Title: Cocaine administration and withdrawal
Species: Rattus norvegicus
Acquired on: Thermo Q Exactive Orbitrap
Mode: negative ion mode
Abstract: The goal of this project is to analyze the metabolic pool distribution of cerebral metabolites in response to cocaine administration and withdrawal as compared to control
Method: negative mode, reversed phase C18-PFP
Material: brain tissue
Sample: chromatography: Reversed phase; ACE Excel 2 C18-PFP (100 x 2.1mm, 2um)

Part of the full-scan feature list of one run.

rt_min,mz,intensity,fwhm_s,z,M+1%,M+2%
0.65,739.0,2.3e4,4,-,-,-
0.65,425.9,2.2e4,4,-,-,-
0.65,969.2,2.2e4,2,-,-,-
0.65,535.9,2.2e4,3,-,-,-
0.65,545.0,2.2e4,2,-,-,-
0.65,723.0,2.2e4,3,-,-,-
0.65,917.7,2.1e4,4,-,-,-
0.65,742.8,2.1e4,2,1,71,-
0.65,957.9,2.1e4,4,-,-,-
0.65,296.0,2.1e4,4,-,-,-
0.65,977.6,2.1e4,2,1,69,-
0.65,798.8,2.1e4,6,-,-,-
0.65,880.8,2.0e4,4,-,-,-
0.65,855.1,2.0e4,4,-,-,-
0.65,509.9,2.0e4,2,-,-,-
0.65,966.1,2.0e4,4,-,-,-
0.65,407.0,1.9e4,5,-,-,-
0.65,813.7,1.9e4,5,-,-,-
0.65,669.0,1.9e4,3,-,-,-
0.65,535.0,1.9e4,3,-,-,-
0.65,873.2,1.9e4,5,-,-,-
0.65,513.8,1.9e4,3,-,-,-
0.65,714.9,1.9e4,2,-,-,-
0.65,889.4,1.9e4,3,-,-,-
0.65,288.0,1.9e4,4,-,-,-
0.65,625.1,1.9e4,4,-,-,-
0.65,498.9,1.8e4,1,-,-,-
0.65,491.8,1.8e4,2,-,-,-
0.65,511.8,1.8e4,4,-,-,-
0.65,890.6,1.8e4,4,-,-,-
0.65,819.8,1.8e4,3,-,-,-
0.65,492.7,1.7e4,3,-,-,-
0.65,414.9,1.7e4,4,-,-,-
0.65,982.8,1.7e4,5,-,-,-
0.65,784.9,1.6e4,4,-,-,-
0.65,496.4,1.6e4,3,-,-,-
0.65,639.9,1.6e4,4,-,-,-
0.65,706.9,1.5e4,5,-,-,-
0.65,636.9,1.5e4,6,-,-,-
0.65,207.1,1.2e4,2,-,-,-
0.65,527.0,1.2e4,2,-,-,-
0.65,648.9,1.2e4,5,-,-,-
0.65,973.6,3.7e4,3,-,-,-
0.65,909.1,3.7e4,3,-,-,-
0.65,473.8,3.7e4,2,1,50,-
0.65,830.0,3.5e4,3,1,57,-
0.65,710.3,3.3e4,4,-,-,-
0.65,313.2,3.2e4,3,-,-,-
0.65,770.0,3.2e4,2,-,-,-
0.65,779.7,3.1e4,2,-,-,-
0.65,352.0,3.1e4,4,-,-,-
0.65,895.2,2.9e4,2,-,-,-
0.65,310.2,2.9e4,3,-,-,-
0.65,926.9,2.7e4,4,-,-,-
0.65,618.8,2.6e4,2,-,-,-
0.65,482.8,2.5e4,3,-,-,-
0.65,936.5,2.5e4,2,1,61,-
0.65,942.6,2.5e4,3,-,-,-
0.65,625.9,2.5e4,4,-,-,-
0.65,907.8,2.4e4,2,-,-,-
0.65,480.9,2.4e4,3,-,-,-
0.65,217.1,2.4e4,4,-,-,-
0.65,732.8,2.4e4,4,-,-,-
0.65,989.1,2.4e4,4,1,70,-
0.65,852.1,2.4e4,3,-,-,-
0.65,735.8,2.3e4,3,-,-,-
0.65,419.1,2.3e4,4,-,-,-
0.65,746.5,2.3e4,6,-,-,-
0.65,999.7,2.3e4,2,-,-,-
0.65,673.8,2.2e4,2,-,-,-
0.65,814.8,2.2e4,3,-,-,-
0.65,829.2,2.2e4,4,-,-,-
0.65,566.9,2.2e4,3,-,-,-
0.65,795.8,2.1e4,3,-,-,-
0.65,736.9,2.1e4,5,1,65,-
0.65,550.9,2.1e4,3,-,-,-
0.65,670.8,2.1e4,2,-,-,-
0.65,713.9,2.0e4,3,-,-,-
0.65,966.7,2.0e4,2,-,-,-
0.65,262.1,2.0e4,3,-,-,-
0.65,453.9,2.0e4,5,-,-,-
0.65,583.8,2.0e4,4,-,-,-
0.65,598.8,1.9e4,4,-,-,-
0.65,608.6,1.9e4,3,-,-,-
0.65,624.8,1.9e4,4,-,-,-
0.65,557.9,1.8e4,4,-,-,-
0.65,537.9,1.8e4,2,-,-,-
0.65,810.9,1.8e4,4,-,-,-
0.65,787.4,1.8e4,4,-,-,-
0.65,689.7,1.7e4,4,-,-,-
0.65,959.9,1.7e4,4,-,-,-
0.65,782.7,1.7e4,3,-,-,-
0.65,761.2,1.7e4,4,-,-,-
0.65,539.0,1.6e4,4,-,-,-
0.65,409.1,1.6e4,3,-,-,-
0.65,506.9,1.6e4,4,-,-,-
0.65,875.9,1.5e4,4,-,-,-
0.65,556.0,1.5e4,5,-,-,-
0.65,644.9,1.5e4,5,-,-,-
0.65,589.9,1.4e4,4,-,-,-
